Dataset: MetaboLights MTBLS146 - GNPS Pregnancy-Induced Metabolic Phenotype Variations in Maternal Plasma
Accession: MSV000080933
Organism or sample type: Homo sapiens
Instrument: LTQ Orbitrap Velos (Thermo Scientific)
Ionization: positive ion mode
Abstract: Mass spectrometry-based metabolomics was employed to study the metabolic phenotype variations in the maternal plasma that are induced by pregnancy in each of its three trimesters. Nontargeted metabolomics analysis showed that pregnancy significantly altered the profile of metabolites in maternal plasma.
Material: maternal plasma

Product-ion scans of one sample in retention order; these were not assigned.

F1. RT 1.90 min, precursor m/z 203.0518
mz,intensity
83.057,134
113.064,92
143.133,999
175.228,185
185.174,589

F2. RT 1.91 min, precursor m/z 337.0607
mz,intensity
132.054,77
138.088,71
146.063,50
160.084,41
175.096,239
178.047,46
203.105,999
204.026,719
213.172,30
217.086,678
221.100,121
233.115,210
235.159,29
247.093,964
275.127,65
277.079,35
278.235,23
279.117,611
279.833,29
291.108,166
293.152,113
319.101,27

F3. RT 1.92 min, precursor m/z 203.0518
mz,intensity
88.070,64
113.104,348
130.078,143
130.983,66
143.106,999
145.137,111
159.136,156
167.045,50
185.104,780

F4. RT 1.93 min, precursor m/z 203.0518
mz,intensity
83.042,37
121.138,73
143.062,999
146.080,27
157.148,113
158.160,75
159.069,76
175.152,29
184.976,571

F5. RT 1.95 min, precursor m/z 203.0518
mz,intensity
83.059,82
88.047,590
113.095,31
115.132,175
116.152,926
140.137,53
143.136,999
158.172,886
159.032,117
172.161,626
173.048,85
185.089,395
186.227,87

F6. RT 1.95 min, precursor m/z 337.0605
mz,intensity
132.077,82
138.137,67
146.100,48
160.094,38
175.127,223
178.141,36
203.135,999
204.071,729
213.229,30
217.121,667
221.135,117
233.148,188
235.125,29
247.147,952
275.137,62
277.132,25
278.141,21
279.180,608
291.167,125
293.187,116
319.165,27

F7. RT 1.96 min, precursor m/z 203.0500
mz,intensity
113.121,34
116.096,553
133.163,412
143.114,171
158.183,609
159.210,26
172.099,999
185.182,110

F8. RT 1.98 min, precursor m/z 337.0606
mz,intensity
132.008,89
138.085,75
146.013,50
160.076,32
175.040,227
177.981,46
189.071,22
203.079,999
203.995,718
213.067,25
217.058,663
221.056,110
233.070,187
235.116,39
247.090,894
275.116,58
277.040,23
278.147,29
279.096,640
291.078,120
293.123,101
319.089,25

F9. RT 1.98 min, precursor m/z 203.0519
mz,intensity
100.070,203
113.132,25
115.145,252
116.134,496
125.154,96
126.151,57
143.087,139
158.132,521
159.195,28
160.085,29
172.131,999
175.192,43
185.201,300
186.200,60

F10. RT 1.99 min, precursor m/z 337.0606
mz,intensity
132.038,80
138.123,67
146.075,44
160.087,33
175.089,246
178.052,39
203.088,999
204.043,716
213.114,21
217.084,660
221.106,116
233.081,200
235.136,38
247.145,964
248.094,25
275.165,63
277.178,20
279.154,633
291.141,131
293.184,110
319.113,27

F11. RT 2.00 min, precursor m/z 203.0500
mz,intensity
100.136,567
113.049,20
114.107,33
115.151,203
116.069,527
126.101,161
130.130,23
133.122,403
143.028,306
158.115,573
172.071,999
173.145,24
175.193,48
185.131,679
186.201,118
188.143,27

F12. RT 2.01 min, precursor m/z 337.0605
mz,intensity
132.037,69
138.138,74
146.065,42
160.076,51
175.071,236
178.020,36
203.084,999
204.020,714
204.975,38
217.091,666
221.094,114
233.105,202
235.174,34
247.130,901
248.094,42
275.120,64
277.152,24
278.144,26
279.165,666
280.137,29
291.145,135
293.170,112

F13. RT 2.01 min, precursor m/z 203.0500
mz,intensity
70.091,54
100.130,557
115.120,239
116.097,508
130.109,26
133.117,483
143.089,473
158.122,667
158.851,33
172.124,999
173.225,48
175.111,56
185.207,872
186.174,117

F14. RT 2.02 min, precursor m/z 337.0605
mz,intensity
132.113,76
138.075,63
146.060,48
160.081,26
175.085,233
178.100,37
203.111,999
204.031,701
205.055,26
213.099,30
217.083,658
218.066,26
221.106,126
233.073,187
235.116,32
247.117,847
248.157,35
275.115,73
279.158,640
291.161,137
293.141,102
319.220,27

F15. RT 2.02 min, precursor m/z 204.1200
mz,intensity
85.046,999
144.138,64
145.050,855

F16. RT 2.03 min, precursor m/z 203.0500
mz,intensity
83.034,48
88.101,475
113.035,141
115.024,375
116.055,457
125.099,259
126.151,253
130.069,30
133.148,375
143.018,999
158.125,617
159.171,36
160.122,25
172.140,651
175.119,79
184.221,115
185.067,800
186.102,50

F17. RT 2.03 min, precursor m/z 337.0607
mz,intensity
132.059,68
138.106,76
146.076,36
160.088,37
175.102,227
178.112,33
203.122,999
204.074,752
213.135,26
217.101,634
221.113,122
233.115,189
235.195,38
247.157,881
248.123,35
275.170,62
277.083,27
278.198,28
279.171,651
291.172,131
293.181,133
319.123,26

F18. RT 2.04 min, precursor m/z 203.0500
mz,intensity
70.012,53
80.919,22
88.980,22
105.051,55
117.031,34
126.156,307
133.151,478
140.014,24
141.891,25
143.060,999
146.065,37
172.063,937
175.122,160
185.116,749
186.219,162

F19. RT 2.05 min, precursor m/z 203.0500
mz,intensity
70.104,37
83.088,87
86.086,22
100.094,462
105.038,28
113.130,163
115.151,226
116.155,272
143.181,999
158.179,583
159.071,26
160.139,25
161.090,28
172.167,802
185.119,281
186.159,232

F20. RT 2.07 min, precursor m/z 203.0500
mz,intensity
70.083,39
81.067,36
88.117,243
113.014,26
116.104,417
125.160,196
132.170,67
133.140,218
143.117,999
149.974,109
158.206,416
160.047,32
172.091,527
172.940,32
175.121,33
185.183,776

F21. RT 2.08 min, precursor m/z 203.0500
mz,intensity
80.942,23
87.036,32
90.108,43
98.126,24
113.116,158
115.137,63
132.004,29
143.106,999
144.110,27
146.102,33
150.004,51
172.140,774
175.187,171
185.157,516

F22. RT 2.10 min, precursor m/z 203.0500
mz,intensity
109.140,34
126.156,319
143.041,765
158.177,511
172.126,821
185.128,999
186.168,365

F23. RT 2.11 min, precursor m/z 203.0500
mz,intensity
70.089,30
115.156,162
116.091,326
126.084,151
133.113,208
143.164,736
157.082,21
158.172,454
159.165,90
160.158,63
172.060,602
185.107,999
186.216,25

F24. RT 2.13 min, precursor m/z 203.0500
mz,intensity
70.083,27
84.082,27
97.116,33
98.117,22
100.138,460
115.137,103
116.147,331
126.139,109
133.140,182
143.130,731
158.153,519
172.144,999
185.045,738
186.150,206

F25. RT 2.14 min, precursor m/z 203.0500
mz,intensity
70.076,28
115.134,171
129.084,66
133.163,191
143.045,694
158.125,461
159.008,73
161.068,46
167.215,31
172.219,584
175.072,183
185.138,999
186.044,62

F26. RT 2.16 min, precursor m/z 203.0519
mz,intensity
62.984,28
115.046,89
116.134,331
126.121,344
143.081,653
146.116,42
150.150,89
157.120,70
158.158,459
159.161,44
172.050,779
185.152,999
186.169,208

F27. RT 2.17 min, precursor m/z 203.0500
mz,intensity
83.012,36
100.120,999
113.149,72
126.143,181
143.017,771
150.192,47
159.167,89
160.194,34
171.040,77
172.216,412
175.129,79
185.181,912
186.207,119

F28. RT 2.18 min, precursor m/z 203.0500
mz,intensity
82.972,29
116.122,541
117.075,41
126.130,279
143.107,420
156.113,23
158.200,631
161.187,22
164.861,25
172.187,856
172.839,45
175.073,106
185.150,999
185.899,60

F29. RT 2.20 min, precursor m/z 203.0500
mz,intensity
81.091,27
130.052,69
133.149,256
143.043,685
144.139,34
158.113,478
161.096,25
172.205,404
175.090,89
184.202,34
185.136,999
186.161,122
188.067,97

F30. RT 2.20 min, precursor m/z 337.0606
mz,intensity
132.040,69
138.052,72
146.028,43
160.052,33
175.054,235
178.035,38
203.086,999
204.005,700
213.074,21
217.060,598
221.060,120
233.088,202
235.083,27
247.079,880
261.175,26
275.144,63
278.114,22
279.129,614
291.111,105
293.134,124
319.117,29

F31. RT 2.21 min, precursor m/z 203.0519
mz,intensity
63.091,22
70.090,65
96.127,32
100.122,821
113.137,27
114.155,125
116.106,568
125.156,160
129.150,41
133.113,316
143.035,513
147.187,54
158.191,342
159.118,147
160.121,116
167.116,32
172.147,606
175.102,88
185.108,999
186.174,193

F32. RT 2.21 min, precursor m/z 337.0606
mz,intensity
132.048,88
138.121,71
146.056,46
160.180,39
175.088,236
178.077,46
203.114,999
204.050,724
213.116,33
217.091,644
221.105,117
233.128,211
235.188,33
247.160,897
275.139,76
277.122,25
279.143,641
291.129,93
293.172,114
319.191,25

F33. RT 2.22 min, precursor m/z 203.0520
mz,intensity
115.149,183
116.113,274
126.160,355
141.083,22
143.052,386
146.054,21
150.080,46
157.182,36
158.199,263
159.119,53
171.164,47
172.153,470
175.218,97
185.133,999
186.021,143

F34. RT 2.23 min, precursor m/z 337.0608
mz,intensity
132.052,65
138.132,60
146.075,38
160.086,36
175.073,226
178.062,43
203.134,999
204.032,694
205.117,20
213.111,26
217.110,644
221.109,100
233.109,194
235.142,29
247.146,861
261.119,20
275.130,63
279.145,596
291.137,109
293.139,118
319.112,28

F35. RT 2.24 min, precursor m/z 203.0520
mz,intensity
100.099,580
113.037,35
114.148,20
114.970,20
116.122,255
125.090,220
130.109,64
133.137,185
140.990,22
143.103,93
147.155,41
157.066,27
160.143,104
172.186,362
175.094,110
185.173,999
186.183,169

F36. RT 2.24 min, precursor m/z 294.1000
mz,intensity
132.082,176
133.072,110
160.044,999
161.057,744
247.132,56
248.137,108

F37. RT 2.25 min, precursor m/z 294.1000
mz,intensity
132.077,165
133.102,64
160.085,999
161.045,504
247.118,74
248.100,78

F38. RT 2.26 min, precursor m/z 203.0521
mz,intensity
88.112,127
100.070,910
116.127,371
125.156,299
126.112,306
129.141,37
132.099,74
133.140,206
143.086,297
150.073,46
157.153,77
158.067,297
159.194,52
160.043,199
167.124,68
172.074,277
173.101,21
175.108,45
185.087,999
186.163,130

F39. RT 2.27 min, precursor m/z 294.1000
mz,intensity
132.088,184
133.086,74
160.064,999
161.058,582
247.123,76
248.124,78

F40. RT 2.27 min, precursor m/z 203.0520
mz,intensity
81.105,35
100.096,822
102.135,54
105.074,30
115.151,121
116.121,381
118.110,41
125.128,363
129.169,32
133.136,81
143.096,428
144.075,26
145.972,53
158.186,182
159.112,29
160.131,134
167.128,33
172.095,273
173.173,30
175.154,107
185.165,999
186.150,150

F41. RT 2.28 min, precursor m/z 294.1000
mz,intensity
132.074,186
133.080,65
160.053,999
161.042,540
247.130,76
248.158,92

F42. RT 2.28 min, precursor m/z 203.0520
mz,intensity
113.926,125
115.128,185
116.105,193
118.092,44
119.116,30
129.141,31
129.997,23
143.131,243
144.114,36
146.057,85
147.066,63
154.997,40
157.187,89
158.155,200
159.180,121
160.054,313
167.123,27
171.130,23
172.148,275
175.136,203
185.090,999
186.207,269

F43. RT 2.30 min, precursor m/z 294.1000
mz,intensity
132.072,184
133.084,85
160.046,999
161.043,622
247.137,74
248.135,111

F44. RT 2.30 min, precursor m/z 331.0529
mz,intensity
169.055,32
197.968,35
225.074,123
253.013,24
269.077,283
271.127,54
273.084,35
287.140,999
313.382,51

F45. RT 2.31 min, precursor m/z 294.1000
mz,intensity
132.088,173
133.102,85
160.094,999
161.073,643
247.153,71
248.191,92

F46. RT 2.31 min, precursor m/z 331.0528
mz,intensity
169.103,32
197.936,34
225.051,110
243.232,33
253.142,29
255.136,34
269.093,329
271.055,40
273.013,67
285.210,21
287.100,999

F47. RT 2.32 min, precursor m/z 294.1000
mz,intensity
132.085,186
133.116,100
160.107,999
161.053,716
247.147,68
248.111,104

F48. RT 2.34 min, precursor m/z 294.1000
mz,intensity
132.073,173
133.109,67
160.067,999
161.060,524
247.156,71
248.151,75

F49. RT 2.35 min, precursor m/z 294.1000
mz,intensity
132.113,190
133.116,116
160.095,999
161.071,903
247.143,50
248.138,136

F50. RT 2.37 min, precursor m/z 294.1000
mz,intensity
132.117,176
133.096,71
160.086,999
161.075,537
247.166,69
248.176,85

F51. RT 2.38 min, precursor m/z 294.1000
mz,intensity
132.089,175
133.079,75
160.090,999
161.056,569
247.115,74
248.098,77

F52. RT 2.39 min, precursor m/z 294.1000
mz,intensity
132.101,180
133.080,80
160.064,999
161.028,672
247.110,66
248.142,112

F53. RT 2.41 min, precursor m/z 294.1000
mz,intensity
132.090,172
133.110,81
160.094,999
161.064,604
247.146,71
248.143,87

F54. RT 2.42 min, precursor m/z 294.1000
mz,intensity
132.081,188
133.077,87
160.058,999
161.040,693
247.101,63
248.147,104

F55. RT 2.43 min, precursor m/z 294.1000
mz,intensity
132.095,181
133.090,80
160.080,999
161.092,642
247.181,70
248.165,103

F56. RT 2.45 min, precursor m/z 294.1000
mz,intensity
132.120,183
133.106,79
160.090,999
161.065,555
247.134,66
248.158,95

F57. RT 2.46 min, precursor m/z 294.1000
mz,intensity
132.134,179
133.127,101
160.123,999
161.090,745
247.177,74
248.176,117

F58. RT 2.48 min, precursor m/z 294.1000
mz,intensity
132.098,171
133.096,100
160.080,999
161.062,763
247.144,59
248.113,121

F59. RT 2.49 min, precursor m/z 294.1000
mz,intensity
132.088,155
133.101,76
160.068,999
161.049,573
247.146,71
248.183,100

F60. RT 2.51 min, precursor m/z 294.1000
mz,intensity
132.111,175
133.096,77
160.058,999
161.054,587
247.096,68
248.132,91
